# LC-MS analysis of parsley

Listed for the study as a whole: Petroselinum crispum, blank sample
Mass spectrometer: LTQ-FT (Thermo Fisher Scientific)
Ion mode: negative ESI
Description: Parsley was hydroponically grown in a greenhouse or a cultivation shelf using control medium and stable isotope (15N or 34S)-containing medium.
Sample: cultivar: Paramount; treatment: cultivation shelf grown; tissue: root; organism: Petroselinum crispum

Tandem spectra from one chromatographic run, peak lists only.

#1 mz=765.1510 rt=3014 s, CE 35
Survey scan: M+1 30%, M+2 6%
m/z, Abund
617.1879, 121
635.3063, 38
677.1147, 999
720.6277, 31

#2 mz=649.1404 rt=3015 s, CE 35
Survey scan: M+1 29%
m/z, Abund
417.3573, 37
473.3170, 59
515.0109, 43
568.4478, 32
588.3175, 324
589.3401, 725
605.3273, 135
606.3914, 258
607.3920, 999
630.1378, 35
631.1635, 60

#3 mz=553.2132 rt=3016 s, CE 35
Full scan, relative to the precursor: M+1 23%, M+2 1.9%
m/z, Abund
185.1385, 72
200.8492, 229
304.2210, 98
385.3770, 59
399.3174, 216
417.2515, 141
445.0940, 55
447.9600, 122
471.7893, 94
473.4009, 120
509.3211, 999
511.3200, 193
535.3347, 197
539.5485, 73

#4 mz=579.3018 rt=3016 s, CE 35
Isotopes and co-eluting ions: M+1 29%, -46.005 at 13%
m/z, Abund
285.2577, 83
365.4088, 39
373.1169, 999
383.3090, 64
393.3196, 90
478.4423, 41
493.2363, 54
507.1909, 45
517.3168, 64
531.2904, 59
533.2556, 266
535.3789, 361
561.3497, 186
569.8359, 45

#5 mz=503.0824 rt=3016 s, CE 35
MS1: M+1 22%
m/z, Abund
166.9573, 999
218.9766, 59
290.9244, 34
334.8942, 383
353.1028, 995
371.2691, 30
457.1162, 84

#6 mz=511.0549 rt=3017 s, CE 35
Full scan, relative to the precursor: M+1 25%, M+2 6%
m/z, Abund
167.0849, 41
240.9602, 999
269.0329, 81
343.1021, 35
467.1766, 43

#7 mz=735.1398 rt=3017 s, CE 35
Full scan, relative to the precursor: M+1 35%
m/z, Abund
647.2181, 999
690.8727, 156
705.3826, 48
717.4657, 66

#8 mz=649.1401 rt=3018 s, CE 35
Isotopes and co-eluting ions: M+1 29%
m/z, Abund
275.0605, 48
463.3243, 66
473.4525, 90
481.2757, 83
563.4151, 192
567.3003, 59
588.2083, 145
589.2852, 953
604.6544, 50
605.3137, 331
606.2411, 494
607.2593, 999
613.2165, 69
631.1913, 202

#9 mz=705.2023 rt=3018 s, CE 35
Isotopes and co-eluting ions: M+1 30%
m/z, Abund
269.0679, 325
435.2872, 69
545.2280, 999
563.3242, 432

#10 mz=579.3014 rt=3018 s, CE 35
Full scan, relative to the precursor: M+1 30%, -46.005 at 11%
m/z, Abund
285.1696, 144
373.1703, 999
383.2948, 209
388.0591, 79
447.2462, 74
493.4232, 201
501.6740, 117
514.8288, 74
533.3814, 917
535.4545, 416
537.5678, 103
547.6932, 82
549.4210, 172
569.7612, 127

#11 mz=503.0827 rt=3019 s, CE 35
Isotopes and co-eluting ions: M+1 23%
m/z, Abund
167.0093, 999
219.0125, 56
291.1704, 32
334.9501, 398
353.1120, 954
457.1095, 51

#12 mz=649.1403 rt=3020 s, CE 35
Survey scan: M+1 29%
m/z, Abund
265.1720, 30
306.8405, 58
453.2602, 77
473.3853, 155
486.2258, 58
563.2488, 77
588.0610, 360
589.2667, 864
591.4479, 66
603.8494, 41
605.2356, 303
606.4124, 269
607.2831, 999
631.5859, 107

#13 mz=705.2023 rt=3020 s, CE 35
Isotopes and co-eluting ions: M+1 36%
m/z, Abund
269.0458, 337
435.2679, 74
545.2206, 999
563.3141, 434

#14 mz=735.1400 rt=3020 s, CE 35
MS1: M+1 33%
m/z, Abund
647.2980, 999
690.8231, 97
717.3072, 96

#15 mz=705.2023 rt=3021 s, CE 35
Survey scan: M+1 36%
m/z, Abund
269.0501, 401
270.1395, 74
435.2974, 94
545.2305, 999
546.2598, 385
563.2280, 475
564.2017, 177

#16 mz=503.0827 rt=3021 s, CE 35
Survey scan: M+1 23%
m/z, Abund
166.9763, 956
219.0494, 41
291.0718, 50
334.9753, 389
353.0556, 999
457.3250, 39

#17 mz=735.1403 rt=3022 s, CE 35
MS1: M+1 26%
m/z, Abund
647.1618, 999
690.3058, 70
691.0904, 96
705.3478, 38
717.2957, 68

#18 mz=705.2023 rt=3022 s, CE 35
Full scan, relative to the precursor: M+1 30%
m/z, Abund
269.0977, 378
270.1406, 57
435.2871, 84
545.2357, 999
546.2582, 316
563.2512, 405
564.2358, 146

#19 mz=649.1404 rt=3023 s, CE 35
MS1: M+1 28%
m/z, Abund
473.2741, 284
487.5372, 351
543.4656, 314
564.3995, 335
589.4122, 349
590.1508, 968
605.2078, 228
606.2478, 999
607.3856, 463
608.2420, 714
619.0076, 325
627.7781, 679
631.1624, 243
636.4163, 421

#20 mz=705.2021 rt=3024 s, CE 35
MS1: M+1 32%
m/z, Abund
269.1039, 406
270.1137, 67
435.2570, 104
545.2370, 999
546.2535, 331
563.2496, 430
564.2606, 147

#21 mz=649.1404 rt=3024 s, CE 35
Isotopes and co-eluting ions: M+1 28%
m/z, Abund
287.3494, 144
347.3607, 195
399.2056, 145
448.0325, 127
473.4323, 779
588.1323, 157
590.4639, 270
605.4088, 299
606.1512, 671
608.4325, 582
613.4291, 145
614.3124, 95
628.0167, 999
631.4097, 360

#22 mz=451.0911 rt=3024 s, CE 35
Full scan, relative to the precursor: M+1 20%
m/z, Abund
209.0957, 43
240.9879, 999

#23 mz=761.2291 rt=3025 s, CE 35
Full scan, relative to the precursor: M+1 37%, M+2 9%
m/z, Abund
269.1358, 199
491.2286, 54
545.2252, 999
563.2128, 522
687.2281, 107
743.2498, 86

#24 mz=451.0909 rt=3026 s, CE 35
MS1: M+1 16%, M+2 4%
m/z, Abund
209.0812, 47
241.0069, 999

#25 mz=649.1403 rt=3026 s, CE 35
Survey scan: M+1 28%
m/z, Abund
296.1042, 444
306.2289, 201
473.4164, 425
569.1865, 158
589.5468, 248
590.3635, 124
603.2491, 120
606.1354, 668
607.2858, 118
608.2194, 258
627.8981, 999
630.4010, 116
631.3673, 360
632.1805, 156

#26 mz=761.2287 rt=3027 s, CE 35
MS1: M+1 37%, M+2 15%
m/z, Abund
269.1216, 177
491.2023, 67
545.1872, 999
563.2372, 495
687.2060, 119
717.3383, 31
743.3060, 92

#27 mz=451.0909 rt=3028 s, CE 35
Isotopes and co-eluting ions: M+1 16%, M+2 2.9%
m/z, Abund
209.0317, 39
240.9723, 999

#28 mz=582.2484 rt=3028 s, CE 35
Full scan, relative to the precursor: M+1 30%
m/z, Abund
179.0330, 110
254.0624, 430
272.1879, 999
306.3358, 158
309.2319, 238
453.3534, 108
492.3828, 106
506.3641, 189
510.3474, 503
530.3162, 173
537.3541, 194
538.3062, 267
548.0029, 140
564.3557, 291

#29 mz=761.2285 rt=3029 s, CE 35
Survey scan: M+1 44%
m/z, Abund
269.1672, 204
491.3697, 84
545.2888, 999
563.2542, 521
687.1738, 118
743.2851, 66

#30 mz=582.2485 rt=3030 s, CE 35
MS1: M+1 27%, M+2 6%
m/z, Abund
179.1079, 99
254.0945, 364
272.1695, 999
309.2593, 218
435.3204, 86
480.2014, 94
492.5576, 76
510.4399, 335
530.2691, 217
537.5588, 279
538.2573, 252
539.3618, 72
548.4018, 112
564.4153, 558

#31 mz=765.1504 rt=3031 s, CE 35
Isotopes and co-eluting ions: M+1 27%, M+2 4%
m/z, Abund
548.2910, 35
575.1550, 49
616.7141, 46
617.3721, 35
677.1921, 999
702.3696, 39
717.1212, 32
720.5225, 61
721.1825, 71
746.3618, 69
747.3273, 64

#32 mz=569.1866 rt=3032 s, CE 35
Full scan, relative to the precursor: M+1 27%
m/z, Abund
203.0804, 750
229.1149, 784
393.2648, 380
407.4995, 490
427.2623, 261
473.2019, 244
497.2382, 468
509.2372, 238
521.3386, 665
522.8492, 782
525.3665, 909
533.4931, 315
539.2416, 564
551.1996, 999

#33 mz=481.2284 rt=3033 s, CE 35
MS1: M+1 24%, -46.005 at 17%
m/z, Abund
435.3644, 999

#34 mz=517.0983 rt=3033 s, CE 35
m/z, Abund
231.1444, 132
311.0496, 154
340.9839, 152
373.1627, 762
390.0049, 219
403.2388, 139
422.3839, 224
471.2285, 254
473.1907, 303
480.9499, 139
483.3333, 147
487.4474, 125
499.2828, 999
502.3602, 169

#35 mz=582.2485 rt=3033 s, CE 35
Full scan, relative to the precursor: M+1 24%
m/z, Abund
179.1589, 133
253.9957, 560
272.1352, 999
309.2589, 135
399.6758, 82
453.2911, 168
494.2790, 72
510.2844, 427
518.2449, 88
530.3210, 130
536.3207, 174
537.1723, 163
538.1957, 336
564.1782, 264

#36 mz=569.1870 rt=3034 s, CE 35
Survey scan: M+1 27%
m/z, Abund
203.0475, 591
229.1984, 697
245.2170, 351
253.0620, 568
373.4551, 308
393.2705, 315
407.2278, 419
477.2524, 344
521.1015, 519
522.9489, 999
525.2979, 316
533.3537, 286
550.9473, 804
551.6000, 335

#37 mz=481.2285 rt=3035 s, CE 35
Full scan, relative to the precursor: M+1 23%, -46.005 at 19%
m/z, Abund
435.2722, 999

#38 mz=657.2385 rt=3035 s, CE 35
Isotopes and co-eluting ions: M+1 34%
m/z, Abund
613.4384, 999

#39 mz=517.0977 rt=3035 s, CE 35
m/z, Abund
232.1618, 158
373.0952, 999
418.3595, 356
429.4316, 74
445.0159, 147
454.1640, 254
469.4086, 119
470.5586, 389
472.0057, 199
475.3790, 125
485.5570, 181
486.4077, 129
487.3689, 146
502.1483, 131

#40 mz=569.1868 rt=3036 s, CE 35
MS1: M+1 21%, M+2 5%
m/z, Abund
178.0609, 272
203.1016, 623
228.9850, 565
244.9880, 207
252.9323, 263
387.1472, 253
393.3491, 191
407.4592, 602
507.4136, 255
522.9322, 999
525.2821, 377
533.2137, 192
539.0588, 334
551.2949, 795

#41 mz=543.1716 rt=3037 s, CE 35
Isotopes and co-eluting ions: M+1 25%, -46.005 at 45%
m/z, Abund
315.0251, 108
359.3077, 126
387.2842, 108
391.3090, 245
420.1250, 139
445.4510, 148
461.4147, 267
463.1290, 150
483.2916, 119
497.2263, 678
499.1721, 110
500.5629, 195
501.3775, 149
525.1812, 999

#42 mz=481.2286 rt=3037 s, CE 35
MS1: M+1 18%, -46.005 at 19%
m/z, Abund
435.2573, 999

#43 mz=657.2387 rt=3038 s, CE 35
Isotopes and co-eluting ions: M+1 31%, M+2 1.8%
m/z, Abund
613.3377, 999

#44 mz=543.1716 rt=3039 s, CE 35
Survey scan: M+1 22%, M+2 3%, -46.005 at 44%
m/z, Abund
253.1310, 731
307.2177, 217
332.7707, 556
377.0519, 193
394.2659, 225
407.2971, 158
461.5659, 277
483.2663, 677
497.3952, 714
499.4980, 247
507.3369, 999
515.6502, 289
525.3828, 960
533.8241, 285

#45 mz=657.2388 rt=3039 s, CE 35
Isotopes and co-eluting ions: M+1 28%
m/z, Abund
613.3259, 999

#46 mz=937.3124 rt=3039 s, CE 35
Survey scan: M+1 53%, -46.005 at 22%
m/z, Abund
432.3308, 189
561.1506, 189
585.5609, 133
651.6476, 170
739.1790, 141
741.5175, 136
757.4385, 146
849.2250, 246
891.4152, 146
893.2830, 235
895.3826, 131
901.2275, 128
907.3073, 473
919.3401, 999

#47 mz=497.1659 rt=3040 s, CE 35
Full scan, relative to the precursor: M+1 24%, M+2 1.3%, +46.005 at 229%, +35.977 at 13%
m/z, Abund
159.9824, 60
203.0195, 999
245.1008, 90

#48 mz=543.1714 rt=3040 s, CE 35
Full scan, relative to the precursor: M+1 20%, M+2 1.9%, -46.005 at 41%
m/z, Abund
240.9625, 357
254.3056, 215
295.3228, 224
413.2979, 278
416.9822, 242
431.1566, 297
461.2711, 999
483.3215, 947
485.4025, 273
495.3713, 246
497.2882, 862
499.3416, 561
515.2973, 387
525.6175, 247

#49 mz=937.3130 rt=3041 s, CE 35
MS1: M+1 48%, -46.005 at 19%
m/z, Abund
417.3947, 232
432.3677, 163
561.5147, 444
727.3719, 150
757.6364, 163
808.1411, 154
849.5735, 169
875.2075, 179
877.3148, 422
893.3649, 728
901.3994, 249
907.4225, 928
918.5773, 286
919.3488, 999

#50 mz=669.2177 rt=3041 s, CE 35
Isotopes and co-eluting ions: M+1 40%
m/z, Abund
295.0051, 83
297.1541, 36
309.0996, 121
310.2660, 58
311.1110, 999
313.1588, 82
324.1559, 104
325.0962, 144
327.2294, 217
339.1276, 429
609.3519, 77
621.3147, 49
639.3156, 192
651.2738, 168

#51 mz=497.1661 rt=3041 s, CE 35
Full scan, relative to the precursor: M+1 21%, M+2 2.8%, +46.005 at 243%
m/z, Abund
159.9205, 63
203.0277, 999
245.1101, 91

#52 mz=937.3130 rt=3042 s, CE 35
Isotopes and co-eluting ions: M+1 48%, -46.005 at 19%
m/z, Abund
504.1595, 146
538.1567, 435
686.6924, 104
689.9858, 104
704.4818, 105
758.5589, 145
775.4901, 109
809.4729, 207
851.3181, 205
892.3034, 135
894.4616, 189
904.1212, 103
908.3036, 487
920.1707, 999

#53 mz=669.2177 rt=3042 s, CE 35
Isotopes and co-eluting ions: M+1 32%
m/z, Abund
280.2019, 45
295.2511, 98
309.2581, 99
310.2566, 34
311.1161, 999
313.1544, 111
324.0948, 76
325.2227, 137
327.1658, 268
339.2645, 303
609.2921, 99
621.3441, 66
639.3672, 161
651.3445, 202

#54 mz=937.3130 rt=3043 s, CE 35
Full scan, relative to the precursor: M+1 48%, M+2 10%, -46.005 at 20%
m/z, Abund
315.2474, 189
561.4615, 327
565.3572, 410
715.0917, 198
727.4731, 225
741.4666, 367
757.2060, 836
793.3240, 201
849.1218, 476
889.6010, 220
891.2297, 210
893.2425, 214
907.3295, 999
919.1910, 686

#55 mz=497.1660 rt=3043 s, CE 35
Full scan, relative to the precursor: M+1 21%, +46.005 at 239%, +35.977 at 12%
m/z, Abund
160.0341, 52
203.0202, 999
245.0456, 107

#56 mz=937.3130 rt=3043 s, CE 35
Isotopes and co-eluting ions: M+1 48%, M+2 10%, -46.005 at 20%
m/z, Abund
375.1830, 422
486.1566, 305
538.2810, 713
561.3416, 214
562.1876, 380
757.2776, 309
808.0600, 249
894.3860, 349
896.1711, 255
902.4461, 198
908.3451, 999
915.9595, 194
919.4559, 263
920.3259, 570

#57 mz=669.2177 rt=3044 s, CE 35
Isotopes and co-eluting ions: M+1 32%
m/z, Abund
295.0084, 105
310.3855, 92
311.1191, 999
312.1605, 266
313.1971, 86
324.1152, 85
325.1617, 138
327.1794, 191
339.1540, 299
340.1667, 140
639.2606, 116
640.3749, 127
651.3137, 135
652.3043, 96

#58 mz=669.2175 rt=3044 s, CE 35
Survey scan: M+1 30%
m/z, Abund
294.2322, 32
295.1792, 105
296.1404, 32
309.2873, 86
311.1917, 999
313.2681, 65
324.1822, 93
325.1287, 133
327.2187, 211
339.2391, 378
609.4310, 54
621.3655, 51
639.3206, 184
651.2991, 215

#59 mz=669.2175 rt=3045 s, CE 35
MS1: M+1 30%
m/z, Abund
295.2289, 87
309.1275, 77
311.0824, 999
312.1459, 177
313.1451, 104
324.1348, 67
325.1636, 124
327.1611, 146
339.1653, 237
340.2594, 79
639.3040, 109
640.3484, 77
651.3087, 131
652.3854, 72

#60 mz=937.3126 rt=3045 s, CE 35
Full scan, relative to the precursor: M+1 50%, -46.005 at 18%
m/z, Abund
418.3698, 147
520.2785, 450
524.0804, 141
538.3224, 379
548.3312, 137
561.5981, 281
562.3817, 246
750.5309, 177
878.0333, 164
892.1788, 195
894.4056, 999
902.4894, 191
908.4136, 500
920.2669, 644
